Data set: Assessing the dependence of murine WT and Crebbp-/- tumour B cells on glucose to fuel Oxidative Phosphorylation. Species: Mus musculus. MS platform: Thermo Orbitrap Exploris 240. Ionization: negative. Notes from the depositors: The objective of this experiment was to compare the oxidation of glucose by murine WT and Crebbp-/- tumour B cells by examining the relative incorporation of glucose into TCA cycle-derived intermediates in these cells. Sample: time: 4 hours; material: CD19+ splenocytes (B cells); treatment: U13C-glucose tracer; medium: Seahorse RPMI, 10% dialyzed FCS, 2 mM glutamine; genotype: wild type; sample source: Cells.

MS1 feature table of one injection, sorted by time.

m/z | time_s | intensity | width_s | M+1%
732.761 | 910 | 1.2e5 | 16 | -
374.890 | 910 | 1.2e5 | 12 | -
362.891 | 910 | 1.1e5 | 10 | -
227.948 | 910 | 1.0e5 | 12 | -
277.925 | 910 | 9.7e4 | 6 | -
354.892 | 910 | 9.0e4 | 12 | -
642.092 | 910 | 8.2e4 | 20 | -
745.431 | 910 | 7.1e4 | 8 | -
78.229 | 910 | 6.0e4 | 12 | -
203.987 | 910 | 4.1e4 | 11 | -
560.316 | 911 | 3.8e5 | 10 | 65
855.725 | 911 | 3.6e5 | 12 | -
760.095 | 911 | 2.6e5 | 13 | -
154.994 | 911 | 2.6e5 | 15 | -
866.716 | 911 | 2.5e5 | 22 | -
739.258 | 911 | 2.5e5 | 15 | 93
704.106 | 911 | 2.4e5 | 11 | -
71.011 | 911 | 2.3e5 | 15 | -
864.717 | 911 | 2.3e5 | 9 | -
100.002 | 911 | 2.3e5 | 11 | -
142.982 | 911 | 1.5e5 | 11 | -
352.862 | 911 | 1.4e5 | 12 | -
98.967 | 911 | 1.3e5 | 316 | -
522.863 | 911 | 1.3e5 | 9 | -
648.453 | 911 | 1.2e5 | 7 | -
158.944 | 911 | 1.2e5 | 12 | -
84.991 | 911 | 1.1e5 | 9 | -
874.046 | 911 | 1.1e5 | 17 | -
183.984 | 911 | 1.1e5 | 11 | -
761.254 | 911 | 1.0e5 | 15 | 81
588.835 | 911 | 9.0e4 | 10 | -
76.198 | 911 | 8.9e4 | 19 | -
601.806 | 912 | 6.4e5 | 12 | -
480.853 | 912 | 6.0e5 | 11 | -
696.778 | 912 | 3.8e5 | 20 | -
376.907 | 912 | 3.8e5 | 13 | -
813.734 | 912 | 3.7e5 | 15 | -
719.263 | 912 | 3.4e5 | 20 | 101
803.069 | 912 | 2.9e5 | 10 | -
190.955 | 912 | 2.6e5 | 14 | -
774.749 | 912 | 2.2e5 | 12 | -
747.789 | 912 | 2.2e5 | 10 | -
335.398 | 912 | 2.0e5 | 10 | -
878.209 | 912 | 1.9e5 | 10 | -
711.433 | 912 | 1.9e5 | 9 | -
482.871 | 912 | 1.9e5 | 10 | -
825.394 | 912 | 1.7e5 | 17 | -
668.785 | 912 | 1.6e5 | 10 | -
527.330 | 912 | 1.4e5 | 9 | -
661.450 | 912 | 1.3e5 | 16 | -
697.280 | 912 | 1.2e5 | 17 | -
203.087 | 912 | 1.1e5 | 11 | -
886.726 | 912 | 1.1e5 | 11 | -
408.884 | 912 | 1.1e5 | 14 | -
244.963 | 912 | 1.1e5 | 9 | -
188.956 | 912 | 1.0e5 | 7 | -
282.940 | 912 | 1.0e5 | 12 | -
814.236 | 912 | 1.0e5 | 6 | -
165.973 | 912 | 9.9e4 | 14 | -
97.027 | 912 | 8.8e4 | 13 | -
110.216 | 912 | 6.7e4 | 10 | -
70.311 | 912 | 6.6e4 | 22 | -
118.952 | 912 | 6.3e4 | 19 | -
85.750 | 912 | 5.9e4 | 19 | -
674.797 | 913 | 5.2e5 | 9 | -
270.942 | 913 | 5.2e5 | 12 | -
613.298 | 913 | 5.0e5 | 14 | -
666.281 | 913 | 4.4e5 | 13 | -
269.928 | 913 | 4.4e5 | 11 | -
621.815 | 913 | 3.5e5 | 10 | -
780.763 | 913 | 3.4e5 | 9 | -
686.276 | 913 | 3.3e5 | 13 | -
508.837 | 913 | 3.3e5 | 11 | -
180.926 | 913 | 2.9e5 | 14 | -
579.824 | 913 | 2.7e5 | 8 | 45
167.961 | 913 | 2.7e5 | 15 | -
610.824 | 913 | 2.6e5 | 8 | -
537.832 | 913 | 2.5e5 | 9 | -
303.909 | 913 | 2.5e5 | 6 | -
431.868 | 913 | 2.4e5 | 8 | -
82.975 | 913 | 2.1e5 | 12 | -
420.864 | 913 | 2.1e5 | 8 | -
226.929 | 913 | 2.0e5 | 10 | -
652.815 | 913 | 1.9e5 | 8 | -
682.124 | 913 | 1.8e5 | 6 | -
83.725 | 913 | 1.7e5 | 7 | -
82.974 | 913 | 1.7e5 | 12 | -
822.753 | 913 | 1.6e5 | 20 | -
495.841 | 913 | 1.6e5 | 9 | -
838.726 | 913 | 1.5e5 | 8 | -
473.859 | 913 | 1.5e5 | 8 | -
773.434 | 913 | 1.4e5 | 14 | -
817.732 | 913 | 1.3e5 | 13 | -
71.014 | 913 | 1.0e5 | 18 | -
392.855 | 913 | 1.0e5 | 10 | -
352.945 | 913 | 1.0e5 | 14 | -
323.905 | 913 | 8.7e4 | 10 | -
100.004 | 913 | 8.2e4 | 17 | -
306.922 | 913 | 7.8e4 | 18 | -
295.405 | 914 | 5.6e5 | 10 | -
294.899 | 914 | 5.6e5 | 12 | -
73.030 | 914 | 5.1e5 | 55 | -
760.752 | 914 | 4.1e5 | 21 | -
442.865 | 914 | 4.1e5 | 11 | -
643.797 | 914 | 3.9e5 | 19 | -
547.828 | 914 | 3.0e5 | 11 | -
115.001 | 914 | 2.8e5 | 18 | -
228.942 | 914 | 2.3e5 | 13 | -
633.795 | 914 | 2.2e5 | 12 | -
852.719 | 914 | 1.8e5 | 20 | -
548.828 | 914 | 1.8e5 | 9 | -
663.806 | 914 | 1.7e5 | 14 | -
181.009 | 914 | 1.7e5 | 17 | -
162.966 | 914 | 1.6e5 | 14 | -
454.352 | 914 | 1.3e5 | 10 | -
730.785 | 914 | 1.2e5 | 20 | -
692.782 | 914 | 1.1e5 | 12 | -
454.876 | 914 | 8.1e4 | 12 | -
736.797 | 914 | 7.9e4 | 17 | -
140.025 | 914 | 7.8e4 | 9 | -
168.973 | 914 | 7.3e4 | 13 | -
732.092 | 915 | 5.8e5 | 20 | -
767.413 | 915 | 5.4e5 | 18 | -
873.377 | 915 | 4.4e5 | 18 | -
860.047 | 915 | 4.1e5 | 22 | -
162.964 | 915 | 3.2e5 | 14 | -
788.089 | 915 | 2.2e5 | 17 | -
860.381 | 915 | 2.0e5 | 18 | -
792.241 | 915 | 1.7e5 | 17 | -
739.428 | 915 | 1.5e5 | 21 | 149
795.416 | 915 | 1.4e5 | 19 | -
163.994 | 915 | 5.7e4 | 5 | -
264.908 | 915 | 5.6e4 | 10 | -
896.035 | 915 | 5.1e4 | 7 | -
790.072 | 916 | 2.1e5 | 12 | -
769.770 | 916 | 1.9e5 | 19 | -
754.751 | 916 | 1.7e5 | 12 | -
708.271 | 916 | 1.5e5 | 4 | 60
810.070 | 916 | 1.5e5 | 15 | -
676.112 | 916 | 1.3e5 | 6 | -
747.089 | 916 | 1.3e5 | 12 | -
165.058 | 916 | 1.3e5 | 42 | -
808.755 | 916 | 1.2e5 | 19 | -
100.988 | 916 | 1.2e5 | 7 | -
689.451 | 916 | 1.1e5 | 19 | -
851.403 | 916 | 8.6e4 | 7 | -
115.076 | 916 | 5.1e4 | 12 | -
759.761 | 916 | 5.1e4 | 6 | -
838.056 | 917 | 4.1e5 | 22 | -
895.368 | 917 | 3.1e5 | 13 | -
833.744 | 917 | 2.0e5 | 17 | -
710.118 | 917 | 9.0e4 | 7 | -
641.777 | 917 | 6.4e4 | 12 | -
200.119 | 917 | 6.2e4 | 86 | -
266.929 | 918 | 1.6e5 | 19 | -
803.403 | 918 | 1.2e5 | 9 | -
823.410 | 918 | 1.2e5 | 15 | -
725.108 | 918 | 1.1e5 | 4 | -
217.066 | 918 | 6.4e4 | 7 | -
180.958 | 918 | 6.0e4 | 9 | -
697.104 | 919 | 8.8e4 | 6 | -
154.041 | 919 | 7.3e4 | 55 | -
655.790 | 919 | 7.0e4 | 7 | -
74.025 | 920 | 1.4e5 | 8 | -
505.834 | 920 | 5.9e4 | 7 | -
130.051 | 920 | 5.0e4 | 91 | -
843.381 | 921 | 7.8e4 | 6 | -
752.079 | 921 | 7.7e4 | 6 | -
556.806 | 921 | 6.6e4 | 10 | -
773.405 | 921 | 5.8e4 | 7 | -
808.723 | 921 | 5.7e4 | 9 | -
386.880 | 921 | 3.2e4 | 7 | -
662.774 | 922 | 1.5e5 | 7 | -
794.728 | 922 | 1.2e5 | 7 | -
759.408 | 922 | 1.2e5 | 6 | -
821.720 | 922 | 9.0e4 | 7 | 61
885.694 | 922 | 8.8e4 | 5 | -
865.370 | 922 | 8.5e4 | 4 | -
737.417 | 922 | 8.4e4 | 9 | -
116.929 | 922 | 8.1e4 | 13 | -
120.972 | 922 | 8.0e4 | 232 | -
168.057 | 922 | 7.1e4 | 43 | -
716.757 | 922 | 6.1e4 | 7 | -
364.873 | 922 | 6.0e4 | 6 | -
730.098 | 922 | 4.9e4 | 5 | -
693.761 | 923 | 2.3e5 | 6 | 30
779.730 | 923 | 1.9e5 | 5 | 25
746.742 | 923 | 1.6e5 | 6 | 38
832.712 | 923 | 1.2e5 | 8 | -
688.764 | 923 | 1.1e5 | 5 | -
799.725 | 923 | 1.1e5 | 6 | 48
830.050 | 923 | 9.2e4 | 6 | -
810.729 | 923 | 7.9e4 | 11 | -
808.058 | 923 | 7.5e4 | 5 | -
156.943 | 923 | 6.8e4 | 19 | -
503.823 | 923 | 5.5e4 | 9 | -
621.285 | 923 | 5.3e4 | 5 | 103
396.861 | 923 | 5.2e4 | 7 | -
283.032 | 923 | 3.9e4 | 25 | -
419.867 | 923 | 3.2e4 | 6 | -
673.766 | 924 | 3.5e5 | 6 | -
620.783 | 924 | 3.4e5 | 6 | 16
567.801 | 924 | 2.8e5 | 6 | -
726.748 | 924 | 2.7e5 | 6 | 13
640.779 | 924 | 2.6e5 | 6 | -
587.797 | 924 | 1.8e5 | 7 | 19
609.792 | 924 | 9.9e4 | 7 | -
768.738 | 924 | 9.9e4 | 5 | -
715.755 | 924 | 7.6e4 | 6 | -
776.725 | 924 | 6.6e4 | 4 | -
651.782 | 924 | 6.2e4 | 5 | -
674.267 | 924 | 5.8e4 | 6 | -
538.820 | 924 | 5.0e4 | 7 | -
523.820 | 924 | 4.9e4 | 5 | -
727.250 | 924 | 4.4e4 | 4 | 79
211.010 | 924 | 4.2e4 | 4 | -
356.374 | 924 | 4.0e4 | 5 | -
375.869 | 925 | 5.7e5 | 6 | -
628.770 | 925 | 4.8e5 | 6 | -
840.699 | 925 | 4.2e5 | 6 | -
734.735 | 925 | 3.0e5 | 6 | -
681.753 | 925 | 1.8e5 | 6 | -
461.837 | 925 | 1.4e5 | 6 | -
701.747 | 925 | 1.3e5 | 4 | -
648.766 | 925 | 1.1e5 | 5 | -
787.717 | 925 | 1.0e5 | 5 | -
754.730 | 925 | 8.7e4 | 4 | -
342.883 | 925 | 8.3e4 | 6 | -
409.356 | 925 | 7.6e4 | 6 | 66
302.891 | 925 | 6.9e4 | 8 | -
723.743 | 925 | 5.7e4 | 5 | 120
564.792 | 925 | 5.4e4 | 4 | -
818.716 | 925 | 5.2e4 | 4 | -
765.735 | 925 | 5.2e4 | 5 | -
355.873 | 926 | 6.2e5 | 6 | 6
456.834 | 926 | 5.7e5 | 7 | -
522.806 | 926 | 4.9e5 | 7 | -
562.799 | 926 | 2.7e5 | 6 | -
856.673 | 926 | 2.3e5 | 5 | -
636.757 | 926 | 1.4e5 | 5 | -
575.788 | 926 | 1.4e5 | 5 | -
500.824 | 926 | 1.2e5 | 6 | -
595.784 | 926 | 1.1e5 | 5 | -
670.761 | 926 | 1.0e5 | 5 | -
689.740 | 926 | 9.4e4 | 5 | -
668.763 | 926 | 6.3e4 | 4 | -
617.778 | 926 | 6.2e4 | 4 | -
625.766 | 926 | 4.9e4 | 4 | -
363.860 | 927 | 3.0e5 | 6 | -
644.744 | 927 | 2.9e5 | 5 | -
383.856 | 927 | 2.4e5 | 6 | -
750.709 | 927 | 1.9e5 | 6 | -
469.824 | 927 | 1.5e5 | 5 | -
246.904 | 927 | 1.2e5 | 8 | -
583.775 | 927 | 1.2e5 | 5 | -
477.811 | 927 | 1.1e5 | 5 | -
697.726 | 927 | 9.2e4 | 4 | -
418.839 | 927 | 7.1e4 | 7 | -
364.858 | 927 | 4.1e4 | 4 | -
394.860 | 927 | 4.0e4 | 6 | -
328.888 | 927 | 4.0e4 | 7 | -
424.829 | 928 | 3.7e5 | 6 | 25
538.780 | 928 | 3.2e5 | 7 | -
578.773 | 928 | 1.9e5 | 6 | -
872.647 | 928 | 1.7e5 | 5 | -
766.683 | 928 | 1.7e5 | 5 | -
516.798 | 928 | 1.3e5 | 7 | -
485.798 | 928 | 1.0e5 | 5 | -
591.762 | 928 | 1.0e5 | 4 | -
652.731 | 928 | 8.8e4 | 5 | -
284.898 | 928 | 7.4e4 | 8 | -
288.896 | 928 | 5.2e4 | 10 | -
702.708 | 928 | 4.9e4 | 4 | -
540.778 | 928 | 4.3e4 | 4 | -
425.331 | 928 | 4.3e4 | 4 | -
474.806 | 928 | 4.0e4 | 5 | -
472.808 | 929 | 3.4e5 | 7 | -
660.718 | 929 | 2.2e5 | 5 | -
371.846 | 929 | 1.7e5 | 5 | -
782.657 | 929 | 1.2e5 | 5 | -
391.843 | 929 | 1.1e5 | 5 | -
888.621 | 929 | 1.1e5 | 5 | -
599.749 | 929 | 8.0e4 | 4 | -
399.830 | 929 | 6.5e4 | 6 | -
410.834 | 929 | 6.1e4 | 7 | -
638.737 | 929 | 6.0e4 | 5 | -
180.932 | 929 | 6.0e4 | 11 | -
721.689 | 929 | 5.0e4 | 4 | -
744.701 | 929 | 4.4e4 | 4 | -
118.041 | 929 | 3.9e4 | 256 | -
662.717 | 929 | 3.6e4 | 5 | -
140.035 | 929 | 3.4e4 | 247 | -
554.754 | 930 | 2.8e5 | 6 | -
440.803 | 930 | 2.5e5 | 4 | 34
488.782 | 930 | 2.3e5 | 8 | -
532.772 | 930 | 1.5e5 | 8 | -
676.692 | 930 | 1.4e5 | 6 | -
594.747 | 930 | 1.3e5 | 7 | -
379.833 | 930 | 1.0e5 | 6 | 32
493.785 | 930 | 1.0e5 | 5 | -
798.631 | 930 | 1.0e5 | 7 | -
501.772 | 930 | 8.8e4 | 4 | -
610.721 | 930 | 8.8e4 | 7 | -
368.842 | 930 | 8.6e4 | 8 | -
615.723 | 930 | 6.8e4 | 5 | -
668.705 | 930 | 5.6e4 | 4 | -
556.752 | 930 | 4.5e4 | 7 | -
760.675 | 930 | 4.4e4 | 5 | -
678.691 | 930 | 4.0e4 | 7 | -
407.817 | 930 | 4.0e4 | 7 | -
612.718 | 930 | 3.5e4 | 6 | -
657.714 | 930 | 3.4e4 | 6 | -
738.694 | 930 | 3.3e4 | 7 | -
692.666 | 931 | 9.9e4 | 7 | -
654.711 | 931 | 7.5e4 | 7 | -
632.729 | 931 | 7.0e4 | 9 | -
387.820 | 931 | 6.4e4 | 8 | -
684.679 | 931 | 5.4e4 | 4 | -
631.697 | 931 | 4.9e4 | 5 | -
776.649 | 931 | 4.6e4 | 6 | -
344.862 | 931 | 4.2e4 | 8 | -
623.710 | 931 | 3.8e4 | 4 | -
732.658 | 931 | 3.4e4 | 7 | -
99.008 | 931 | 3.3e4 | 5 | -
510.758 | 931 | 3.1e4 | 5 | -
694.664 | 931 | 3.0e4 | 12 | -
382.818 | 932 | 4.8e5 | 19 | -
570.728 | 932 | 2.1e5 | 8 | -
504.757 | 932 | 1.8e5 | 17 | -
456.777 | 932 | 1.1e5 | 7 | 44
814.605 | 932 | 8.5e4 | 7 | -
626.695 | 932 | 7.1e4 | 8 | -
184.929 | 932 | 5.7e4 | 12 | -
509.759 | 932 | 5.5e4 | 7 | -
639.684 | 932 | 5.0e4 | 7 | -
517.746 | 932 | 4.2e4 | 8 | -
816.604 | 932 | 4.0e4 | 8 | -
628.692 | 932 | 3.5e4 | 13 | -
800.630 | 932 | 3.4e4 | 6 | -
128.045 | 932 | 3.3e4 | 253 | -
518.745 | 932 | 3.0e4 | 5 | -
261.883 | 932 | 3.0e4 | 12 | -
93.019 | 932 | 3.0e4 | 9 | -
464.764 | 933 | 5.2e5 | 16 | 8
548.746 | 933 | 1.9e5 | 16 | -
586.702 | 933 | 1.7e5 | 14 | -
708.640 | 933 | 9.4e4 | 12 | -
670.685 | 933 | 8.9e4 | 8 | -
648.703 | 933 | 7.0e4 | 13 | -
119.002 | 933 | 6.2e4 | 13 | -
588.700 | 933 | 6.1e4 | 14 | -
808.597 | 933 | 6.1e4 | 11 | -
572.726 | 933 | 5.9e4 | 9 | -
506.754 | 933 | 5.8e4 | 7 | -
832.577 | 933 | 5.0e4 | 9 | -
550.744 | 933 | 5.0e4 | 9 | -
495.764 | 933 | 4.7e4 | 8 | -
487.777 | 933 | 4.3e4 | 5 | -
642.669 | 933 | 4.1e4 | 12 | -
556.733 | 933 | 3.1e4 | 9 | -
442.782 | 934 | 1.4e5 | 14 | -
400.790 | 934 | 1.2e5 | 14 | -
384.816 | 934 | 1.1e5 | 19 | -
426.808 | 934 | 9.1e4 | 19 | -
830.579 | 934 | 8.1e4 | 8 | -
686.659 | 934 | 8.1e4 | 13 | -
748.658 | 934 | 4.9e4 | 8 | -
522.728 | 934 | 4.4e4 | 13 | -
792.623 | 934 | 4.1e4 | 14 | -
770.640 | 934 | 4.0e4 | 8 | -
726.612 | 934 | 3.8e4 | 7 | -
688.656 | 934 | 3.3e4 | 12 | -
810.595 | 934 | 3.2e4 | 10 | -
282.888 | 934 | 3.0e4 | 13 | -
116.929 | 935 | 5.5e5 | 5 | -
200.942 | 935 | 3.0e5 | 13 | -
156.952 | 935 | 2.8e5 | 11 | -
262.878 | 935 | 1.9e5 | 21 | -
206.911 | 935 | 1.3e5 | 12 | -
304.870 | 935 | 1.1e5 | 19 | -
140.940 | 935 | 9.3e4 | 11 | -
388.852 | 935 | 3.9e4 | 10 | -
161.957 | 935 | 3.9e4 | 11 | -
647.671 | 935 | 3.7e4 | 8 | 61
145.051 | 935 | 3.1e4 | 31 | -
610.746 | 935 | 3.0e4 | 17 | -
525.733 | 935 | 2.9e4 | 12 | -
194.908 | 936 | 1.7e5 | 5 | -
404.826 | 936 | 8.2e4 | 16 | -
216.916 | 936 | 8.0e4 | 10 | -
846.553 | 936 | 7.6e4 | 12 | -
620.713 | 936 | 4.6e4 | 8 | -
545.742 | 936 | 4.5e4 | 11 | -
604.739 | 936 | 4.2e4 | 9 | -
666.675 | 936 | 3.9e4 | 9 | -
554.728 | 936 | 3.7e4 | 9 | -
196.906 | 936 | 3.0e4 | 12 | -
358.799 | 936 | 5.5e5 | 12 | -
198.905 | 936 | 5.5e5 | 10 | -
154.915 | 936 | 4.6e5 | 11 | -
